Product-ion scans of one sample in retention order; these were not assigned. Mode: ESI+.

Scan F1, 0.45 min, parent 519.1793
* 298.0924,"100"
* 166.0498,"16"
* 208.0620,"10"
* 280.0824,"9"
* 316.1003,"7"
* 262.0731,"7"
* 299.0985,"7"
* 178.0506,"6"
* 174.0541,"6"
* 160.0377,"5"

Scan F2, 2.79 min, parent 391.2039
* 178.0481,"100"
* 196.0585,"79"
* 230.1366,"73"
* 136.0388,"48"
* 307.1687,"15"
* 213.1282,"13"
* 216.1270,"13"
* 242.1035,"12"
* 137.0390,"12"
* 212.1291,"11"

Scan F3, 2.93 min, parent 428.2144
* 273.1210,"100"
* 196.0582,"56"
* 208.0574,"53"
* 255.1106,"39"
* 313.0797,"28"
* 226.0370,"14"
* 138.0560,"12"
* 256.1150,"12"
* 259.1000,"12"
* 109.0305,"11"

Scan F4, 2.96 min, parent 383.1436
* 248.0538,"100"
* 138.0918,"98"
* 110.0715,"48"
* 184.0956,"35"
* 269.0919,"34"
* 266.0683,"30"
* 166.0860,"25"
* 220.0644,"25"
* 120.0819,"19"
* 164.0683,"15"

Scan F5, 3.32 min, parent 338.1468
* 265.0938,"100"
* 266.1004,"73"
* 293.0881,"38"
* 338.1454,"33"
* 221.1052,"15"
* 267.1046,"10"
* 294.0915,"5"
* 220.0967,"5"

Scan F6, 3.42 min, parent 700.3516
* 229.1520,"100"
* 472.1968,"31"
* 201.1219,"19"
* 215.1375,"19"
* 229.1152,"19"
* 273.1244,"15"
* 132.0998,"14"
* 359.1315,"14"
* 343.1617,"13"
* 230.1533,"12"

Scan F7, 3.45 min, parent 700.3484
* 229.1508,"100"
* 229.1204,"16"
* 472.2043,"16"
* 244.0884,"13"
* 201.1225,"11"
* 343.1610,"11"
* 230.1538,"9"
* 102.0548,"9"
* 444.2081,"9"
* 385.1618,"7"

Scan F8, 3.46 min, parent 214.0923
* 146.0508,"100"
* 144.0790,"94"
* 138.0361,"54"
* 135.0323,"33"
* 110.0593,"32"
* 151.0284,"31"
* 97.0660,"30"
* 139.0403,"30"
* 119.0817,"29"
* 154.0091,"28"

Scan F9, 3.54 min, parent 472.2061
* 317.1096,"100"
* 299.0995,"73"
* 318.1124,"13"
* 300.1010,"11"
* 124.0759,"10"
* 183.1094,"10"
* 138.0891,"9"
* 182.0781,"8"
* 335.1139,"6"
* 281.0877,"6"

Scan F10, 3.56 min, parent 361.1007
* 180.0659,"100"
* 162.0533,"93"
* 134.0603,"29"
* 106.0638,"25"
* 163.0567,"13"
* 181.0677,"9"
* 138.0897,"8"
* 139.0855,"8"
* 164.1108,"8"
* 164.0399,"8"

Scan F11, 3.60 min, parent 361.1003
* 180.0634,"100"
* 162.0535,"96"
* 134.0572,"17"
* 163.0569,"12"
* 181.0702,"10"
* 106.0656,"7"
* 105.0685,"6"
* 180.1032,"5"
* 268.1000,"5"
* 326.1104,"5"

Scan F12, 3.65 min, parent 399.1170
* 228.0634,"100"
* 246.0737,"79"
* 363.0930,"53"
* 381.1050,"38"
* 247.0788,"30"
* 229.0679,"26"
* 345.0840,"25"
* 382.1080,"16"
* 160.0375,"14"
* 178.0459,"11"

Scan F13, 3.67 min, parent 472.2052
* 317.1120,"100"
* 299.1015,"96"
* 318.1182,"43"
* 300.1082,"21"
* 197.1283,"17"
* 335.1248,"12"
* 215.1334,"10"
* 281.0885,"10"
* 183.0865,"9"
* 138.0889,"8"

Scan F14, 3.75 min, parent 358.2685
* 180.0643,"100"
* 162.0541,"66"
* 134.0590,"24"
* 106.0643,"22"
* 321.0471,"6"
* 77.0414,"5"
* 86.0982,"4"

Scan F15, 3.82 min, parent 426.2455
* 394.1742,"100"
* 180.1021,"61"
* 406.1016,"57"
* 273.1209,"45"
* 303.1704,"37"
* 388.0928,"27"
* 181.1043,"27"
* 407.1063,"26"
* 424.1137,"24"
* 395.1769,"18"

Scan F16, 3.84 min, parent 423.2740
* 180.1011,"100"
* 303.1693,"45"
* 394.1732,"37"
* 404.0872,"36"
* 406.1040,"21"
* 386.0777,"14"
* 388.0938,"12"
* 405.0925,"10"
* 124.0759,"10"
* 181.1039,"8"

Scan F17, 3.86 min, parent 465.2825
* 450.1291,"100"
* 448.0704,"18"
* 133.0865,"16"
* 432.1179,"14"
* 395.0816,"13"
* 177.1121,"13"
* 449.0758,"10"
* 111.0440,"10"
* 430.0714,"8"
* 187.1112,"7"

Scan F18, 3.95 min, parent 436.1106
* 400.0894,"100"
* 418.0992,"76"
* 401.0952,"16"
* 436.1111,"14"
* 419.1024,"14"
* 180.1003,"11"
* 390.1050,"8"
* 372.0944,"7"
* 356.0953,"6"
* 134.0620,"4"

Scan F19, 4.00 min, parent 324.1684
* 251.1140,"100"
* 252.1225,"81"
* 324.1657,"37"
* 279.1086,"26"
* 237.1001,"10"
* 253.1313,"8"
* 280.1115,"6"
* 179.1171,"4"

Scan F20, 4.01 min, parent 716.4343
* 133.0854,"100"
* 177.1103,"51"
* 89.0592,"25"
* 239.1478,"21"
* 243.1253,"18"
* 217.1076,"16"
* 331.1754,"16"
* 327.2026,"14"
* 371.2297,"12"
* 415.2447,"11"

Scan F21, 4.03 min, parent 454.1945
* 330.1170,"100"
* 329.1100,"98"
* 311.0996,"85"
* 312.1057,"74"
* 331.1219,"21"
* 313.1097,"14"
* 454.1942,"10"
* 283.1035,"7"
* 166.0852,"7"
* 197.1049,"7"

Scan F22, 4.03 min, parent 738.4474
* 177.1116,"100"
* 133.0856,"65"
* 239.1485,"54"
* 89.0616,"32"
* 283.1752,"29"
* 199.0971,"25"
* 349.1804,"21"
* 327.2011,"21"
* 437.2333,"18"
* 371.2206,"18"

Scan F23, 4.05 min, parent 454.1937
* 330.1190,"100"
* 329.1100,"87"
* 311.1010,"81"
* 312.1060,"78"
* 313.1101,"14"
* 331.1197,"14"
* 255.1079,"8"
* 284.1132,"8"
* 454.1994,"7"
* 197.1067,"6"

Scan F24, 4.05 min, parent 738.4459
* 133.0853,"100"
* 177.1115,"61"
* 283.1748,"20"
* 463.2546,"17"
* 89.0577,"16"
* 349.1808,"15"
* 331.1679,"15"
* 134.0900,"13"
* 284.1871,"13"
* 327.2031,"13"

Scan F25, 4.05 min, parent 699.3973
* 133.0858,"100"
* 177.1108,"56"
* 195.1205,"21"
* 155.0679,"20"
* 221.1361,"18"
* 283.1684,"13"
* 137.0592,"13"
* 287.1515,"12"
* 131.0668,"12"
* 393.2089,"12"

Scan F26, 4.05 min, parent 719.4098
* 133.0858,"100"
* 177.1128,"56"
* 239.1483,"19"
* 331.1731,"18"
* 371.2252,"17"
* 89.0615,"17"
* 283.1732,"14"
* 287.1478,"14"
* 195.1256,"13"
* 221.1349,"13"

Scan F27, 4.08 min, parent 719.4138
* 133.0849,"100"
* 177.1119,"81"
* 371.2255,"23"
* 331.1765,"23"
* 89.0589,"23"
* 195.1194,"23"
* 239.1465,"21"
* 283.1717,"21"
* 327.2015,"17"
* 221.1393,"15"

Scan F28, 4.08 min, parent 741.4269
* 133.0853,"100"
* 177.1108,"50"
* 221.1381,"20"
* 287.1465,"17"
* 199.0966,"16"
* 375.2048,"16"
* 89.0616,"14"
* 265.1616,"13"
* 327.2003,"13"
* 283.1705,"13"

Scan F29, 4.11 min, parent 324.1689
* 251.1156,"100"
* 252.1225,"74"
* 279.1106,"25"
* 324.1670,"23"
* 237.1000,"10"
* 253.1240,"10"
* 280.1144,"4"

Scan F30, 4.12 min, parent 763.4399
* 133.0864,"100"
* 177.1124,"55"
* 89.0616,"33"
* 221.1359,"26"
* 287.1473,"17"
* 331.1691,"17"
* 349.1845,"16"
* 375.2010,"15"
* 283.1785,"14"
* 327.2014,"14"

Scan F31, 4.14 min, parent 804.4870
* 133.0859,"100"
* 177.1101,"76"
* 175.0975,"18"
* 415.2503,"18"
* 221.1400,"17"
* 371.2139,"16"
* 327.1957,"14"
* 240.1490,"14"
* 239.1433,"13"
* 454.1967,"12"

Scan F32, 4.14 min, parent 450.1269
* 432.1178,"100"
* 414.1056,"87"
* 433.1201,"27"
* 430.1009,"27"
* 312.1094,"25"
* 311.1011,"23"
* 450.1264,"23"
* 415.1114,"21"
* 412.0938,"20"
* 329.1090,"19"

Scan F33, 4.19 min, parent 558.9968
* 133.0856,"100"
* 177.1119,"61"
* 89.0615,"38"
* 283.1717,"31"
* 239.1485,"19"
* 87.0455,"16"
* 481.2608,"14"
* 243.1236,"12"
* 195.1245,"12"
* 284.1703,"12"

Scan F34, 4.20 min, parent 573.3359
* 133.0839,"100"
* 177.1073,"39"
* 221.1347,"31"
* 195.1189,"26"
* 303.1679,"20"
* 162.0766,"19"
* 283.1720,"18"
* 89.0612,"18"
* 393.2030,"18"
* 239.1477,"18"

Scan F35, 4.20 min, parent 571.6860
* 133.0849,"100"
* 177.1121,"61"
* 162.0762,"35"
* 89.0604,"33"
* 283.1707,"26"
* 371.2247,"25"
* 393.2076,"24"
* 131.0701,"21"
* 239.1490,"20"
* 303.1717,"20"

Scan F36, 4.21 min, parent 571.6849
* 133.0851,"100"
* 177.1124,"41"
* 89.0618,"20"
* 239.1496,"15"
* 162.0732,"12"
* 415.2525,"11"
* 283.1796,"11"
* 175.0932,"9"
* 371.2274,"9"
* 261.1249,"9"

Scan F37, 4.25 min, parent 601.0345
* 133.0842,"100"
* 177.1114,"55"
* 89.0603,"23"
* 239.1478,"18"
* 229.1515,"16"
* 221.1364,"15"
* 327.1942,"14"
* 283.1756,"12"
* 261.1303,"12"
* 569.3095,"10"

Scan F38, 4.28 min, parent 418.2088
* 294.1322,"100"
* 235.1209,"15"
* 295.1360,"15"
* 249.1308,"13"
* 120.0791,"10"
* 220.0998,"7"
* 400.1326,"7"
* 384.0588,"6"
* 180.1030,"6"
* 234.1138,"5"

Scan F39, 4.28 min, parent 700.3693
* 303.1680,"100"
* 180.1007,"94"
* 304.1703,"25"
* 398.2084,"18"
* 204.0838,"15"
* 181.1033,"12"
* 273.1202,"11"
* 261.1251,"8"
* 124.0748,"8"
* 237.1178,"4"

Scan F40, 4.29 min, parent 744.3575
* 303.1699,"100"
* 180.1013,"70"
* 317.1112,"32"
* 181.1046,"12"
* 304.1702,"9"
* 463.2474,"7"
* 163.0577,"5"
* 253.0303,"5"
* 211.0834,"5"
* 581.1207,"5"

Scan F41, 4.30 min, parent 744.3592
* 303.1671,"100"
* 180.0994,"90"
* 317.1076,"27"
* 304.1726,"17"
* 442.1961,"11"
* 124.0749,"10"
* 181.0985,"7"
* 744.3582,"6"
* 144.1184,"6"
* 301.1474,"5"

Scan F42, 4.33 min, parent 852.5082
* 852.5057,"100"
* 162.0703,"7"
* 133.0881,"6"
* 311.0783,"6"
* 239.1423,"5"
* 221.1365,"5"
* 326.2188,"4"
* 455.1869,"4"
* 301.1507,"4"
* 490.2758,"4"

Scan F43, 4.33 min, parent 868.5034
* 868.4990,"100"
* 133.0839,"25"
* 177.1107,"17"
* 283.1712,"11"
* 311.0833,"11"
* 171.1105,"9"
* 221.1315,"9"
* 415.2570,"9"
* 282.1389,"7"
* 415.2100,"7"

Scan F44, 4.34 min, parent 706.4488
* 706.4564,"100"
* 704.4422,"18"
* 180.1003,"10"
* 303.1738,"6"
* 311.0830,"5"
* 205.0939,"5"
* 357.1970,"5"
* 204.0909,"4"
* 395.2176,"4"
* 280.1038,"4"

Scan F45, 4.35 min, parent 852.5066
* 852.5037,"100"
* 448.3376,"3"
* 177.1096,"2"
* 371.2188,"1"
* 550.3812,"1"
* 344.1968,"1"
* 304.1678,"1"
* 313.1623,"1"
* 89.0596,"1"
* 431.1909,"1"

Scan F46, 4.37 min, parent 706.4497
* 706.4494,"100"
* 430.3265,"4"
* 86.0619,"2"
* 303.1768,"2"
* 704.4299,"1"
* 180.1015,"1"
* 129.1029,"1"
* 277.1234,"1"
* 304.1735,"1"
* 181.0511,"1"

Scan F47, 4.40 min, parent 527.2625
* 273.1212,"100"
* 130.0652,"41"
* 274.1238,"12"
* 261.1175,"10"
* 255.1100,"8"
* 180.0998,"5"

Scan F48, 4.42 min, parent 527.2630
* 273.1218,"100"
* 130.0659,"49"
* 274.1230,"20"
* 261.1271,"10"
* 255.1081,"7"
* 133.1028,"5"
* 403.1032,"5"
* 138.0909,"5"

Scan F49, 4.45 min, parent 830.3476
* 303.1666,"100"
* 180.0992,"49"
* 304.1695,"27"
* 528.1744,"11"
* 403.0985,"8"
* 305.1815,"6"
* 124.0766,"6"
* 390.2295,"6"
* 283.1057,"5"
* 390.1850,"5"

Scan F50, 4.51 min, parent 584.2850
* 353.1749,"100"
* 524.2701,"42"
* 426.2998,"31"
* 255.2044,"29"
* 161.1307,"23"
* 301.1564,"22"
* 180.0993,"21"
* 444.3018,"20"
* 354.1786,"20"
* 584.2879,"19"

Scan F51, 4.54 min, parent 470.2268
* 345.1417,"100"
* 346.1456,"28"
* 119.0840,"20"
* 180.1026,"12"
* 207.1036,"10"
* 121.1010,"8"
* 239.1718,"7"
* 343.1574,"7"
* 131.0905,"7"
* 378.1450,"7"

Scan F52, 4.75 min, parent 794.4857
* 177.1107,"100"
* 133.0847,"89"
* 221.1373,"34"
* 265.1651,"24"
* 199.1213,"22"
* 89.0603,"21"
* 309.1862,"13"
* 283.1752,"13"
* 113.0595,"10"
* 131.0702,"9"

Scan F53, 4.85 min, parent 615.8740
* 133.0846,"100"
* 177.1106,"32"
* 89.0609,"27"
* 221.1384,"9"
* 124.0822,"9"
* 87.0450,"8"
* 117.0884,"8"
* 102.0687,"7"
* 115.0744,"7"
* 113.0586,"7"

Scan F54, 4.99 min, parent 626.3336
* 336.1695,"100"
* 501.2470,"52"
* 337.1707,"26"
* 502.2523,"11"
* 324.1685,"10"
* 207.1139,"8"
* 263.1249,"7"
* 466.2458,"6"
* 501.6812,"6"
* 562.8824,"6"

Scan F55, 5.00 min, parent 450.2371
* 180.1004,"100"
* 124.0747,"15"
* 181.1032,"14"
* 241.1552,"8"
* 211.1494,"7"
* 304.1708,"7"
* 338.2568,"7"
* 131.0692,"6"
* 434.1789,"6"
* 147.0680,"6"

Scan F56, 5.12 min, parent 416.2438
* 242.1190,"100"
* 224.1084,"66"
* 288.1250,"57"
* 216.1028,"22"
* 243.1220,"14"
* 270.1138,"8"
* 289.1221,"8"
* 196.1136,"7"
* 244.1182,"6"
* 225.1085,"6"

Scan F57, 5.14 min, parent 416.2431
* 242.1181,"100"
* 224.1094,"50"
* 288.1234,"43"
* 230.1175,"27"
* 216.1023,"16"
* 243.1200,"14"
* 184.1156,"13"
* 270.1112,"13"
* 198.0988,"8"
* 289.1258,"6"

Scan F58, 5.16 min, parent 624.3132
* 500.2350,"100"
* 501.2422,"65"
* 624.3101,"21"
* 502.2394,"20"
* 336.1643,"18"
* 428.1913,"15"
* 499.2298,"13"
* 337.1712,"5"
* 456.2431,"5"
* 429.1902,"4"

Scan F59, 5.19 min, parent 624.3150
* 500.2374,"100"
* 501.2419,"74"
* 428.1918,"23"
* 624.3068,"19"
* 502.2452,"16"
* 499.2293,"16"
* 336.1665,"16"
* 337.1769,"8"
* 456.2379,"6"
* 384.2021,"4"

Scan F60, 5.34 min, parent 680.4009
* 310.1724,"100"
* 680.3989,"94"
* 146.0607,"52"
* 455.2259,"48"
* 311.1756,"23"
* 274.1567,"21"
* 245.1282,"20"
* 198.1826,"17"
* 410.1971,"16"
* 336.1599,"15"

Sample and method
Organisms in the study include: Homo sapiens, Bacteria
Instrument: Orbitrap Fusion
Preparation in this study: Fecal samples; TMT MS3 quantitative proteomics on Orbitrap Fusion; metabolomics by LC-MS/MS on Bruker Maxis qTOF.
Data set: UC Severity Multiomics MSV000082094
Repository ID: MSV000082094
